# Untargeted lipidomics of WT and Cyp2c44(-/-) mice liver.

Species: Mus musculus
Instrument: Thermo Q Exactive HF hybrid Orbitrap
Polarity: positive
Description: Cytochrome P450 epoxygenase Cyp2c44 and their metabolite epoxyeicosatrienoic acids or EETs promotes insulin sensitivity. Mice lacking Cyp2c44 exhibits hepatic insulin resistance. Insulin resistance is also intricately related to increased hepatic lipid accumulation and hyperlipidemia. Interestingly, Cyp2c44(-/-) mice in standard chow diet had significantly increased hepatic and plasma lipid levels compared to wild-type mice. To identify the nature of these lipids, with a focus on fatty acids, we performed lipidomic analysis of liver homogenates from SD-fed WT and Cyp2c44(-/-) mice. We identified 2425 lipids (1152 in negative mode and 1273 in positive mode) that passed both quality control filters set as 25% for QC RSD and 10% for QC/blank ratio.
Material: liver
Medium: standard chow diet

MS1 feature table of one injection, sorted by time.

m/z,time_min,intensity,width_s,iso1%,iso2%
419.2635,1.73,1.4e6,18,-,-
499.2889,1.73,1.1e6,25,-,-
562.2861,1.73,1.1e6,34,-,-
496.3114,1.73,1.0e6,23,-,-
461.2562,1.73,9.7e5,9,-,-
584.3277,1.73,9.6e5,7,-,-
285.1696,1.74,8.0e6,9,12,-
374.2534,1.74,5.2e6,8,22,-
488.2847,1.74,4.4e6,25,28,-
444.2582,1.74,3.3e6,33,-,-
355.2113,1.74,2.5e6,33,-,-
318.2270,1.74,2.4e6,23,-,-
562.3220,1.74,2.4e6,37,-,-
427.2305,1.74,2.2e6,21,-,-
486.2690,1.74,2.0e6,31,-,-
560.3066,1.74,1.9e6,33,-,-
357.2268,1.74,1.9e6,15,-,-
300.2532,1.74,1.6e6,15,-,-
243.1590,1.74,1.5e6,25,-,-
479.2844,1.74,1.3e6,3,-,-
590.3169,1.74,1.2e6,30,-,-
550.2862,1.74,1.2e6,21,-,-
412.2315,1.74,1.1e6,19,-,-
364.1962,1.76,7.9e6,12,-,-
430.2429,1.76,5.7e6,31,24,-
311.1852,1.76,5.1e6,49,-,-
328.2115,1.76,4.3e6,21,-,-
246.2427,1.76,4.3e6,4,-,-
399.2373,1.76,2.8e6,30,-,-
442.2422,1.76,1.7e6,33,-,-
338.2173,1.76,1.5e6,7,-,-
497.2721,1.76,1.2e6,33,-,-
463.2718,1.76,1.2e6,36,-,-
207.1014,1.76,1.2e6,4,-,-
308.2066,1.76,1.1e6,8,-,-
434.2379,1.77,9.6e6,30,24,-
404.2639,1.77,6.6e6,22,21,-
239.1641,1.77,3.2e6,25,-,-
293.1743,1.77,2.0e6,36,-,-
405.2480,1.77,1.6e6,12,-,-
431.2635,1.77,1.0e6,6,-,-
312.1801,1.77,9.9e5,8,-,-
256.1624,1.77,9.8e5,6,-,-
329.1958,1.78,4.2e6,27,-,-
314.1959,1.78,4.1e6,19,19,-
414.2480,1.78,3.6e6,43,-,-
370.2211,1.78,2.2e6,16,-,-
546.2902,1.78,1.9e6,34,-,-
523.2916,1.78,1.1e6,30,-,-
259.1540,1.78,9.9e5,3,-,-
399.1413,1.78,9.5e5,4,-,-
281.1746,1.79,4.3e6,15,-,-
367.2111,1.79,3.5e6,28,-,-
478.2640,1.79,3.2e6,45,-,-
578.3171,1.79,1.8e6,33,-,-
456.2577,1.79,1.7e6,31,-,-
235.1692,1.79,1.6e6,25,-,-
576.3018,1.79,1.4e6,33,-,-
434.2744,1.81,8.9e6,12,25,-
506.2951,1.81,6.6e6,20,28,-
344.2430,1.81,5.3e6,22,20,-
372.2376,1.81,4.6e6,20,-,-
462.2690,1.81,4.6e6,36,-,-
401.1569,1.81,3.4e6,6,-,-
363.2012,1.81,3.4e6,9,-,-
366.2483,1.81,2.7e6,5,-,-
520.3104,1.81,2.2e6,36,-,-
227.1641,1.81,2.0e6,14,-,-
536.3059,1.81,2.0e6,35,-,-
534.2903,1.81,2.0e6,48,-,-
225.1849,1.81,1.7e6,6,-,-
475.2896,1.81,1.7e6,14,-,-
568.3330,1.81,1.7e6,27,-,-
494.2606,1.81,1.3e6,31,-,-
244.1907,1.81,1.3e6,12,-,-
298.2012,1.81,1.3e6,6,-,-
463.2897,1.81,9.2e5,3,-,-
341.1957,1.82,7.1e6,16,-,-
304.2117,1.82,6.1e6,18,17,-
474.2691,1.82,5.5e6,28,-,-
359.2063,1.82,4.9e6,13,-,-
365.1952,1.82,2.5e6,21,-,-
332.2233,1.82,2.0e6,6,-,-
326.1954,1.82,1.6e6,18,-,-
301.2007,1.83,1.2e6,20,-,-
362.2533,1.85,3.2e6,10,23,-
257.1746,1.85,2.5e6,7,-,-
634.3440,1.85,1.1e6,26,-,-
373.2410,1.85,1.0e6,20,-,-
331.2116,1.85,9.0e5,9,-,-
283.1903,1.86,5.4e6,7,-,-
314.2324,1.86,4.5e6,7,-,-
458.2741,1.86,4.1e6,38,27,-
297.2060,1.86,4.0e6,9,-,-
300.2169,1.86,3.5e6,7,-,-
421.2427,1.86,3.3e6,7,-,-
518.2949,1.86,2.6e6,38,-,-
528.2799,1.86,2.1e6,5,-,-
428.2630,1.86,2.1e6,25,-,-
363.2374,1.86,2.0e6,4,-,-
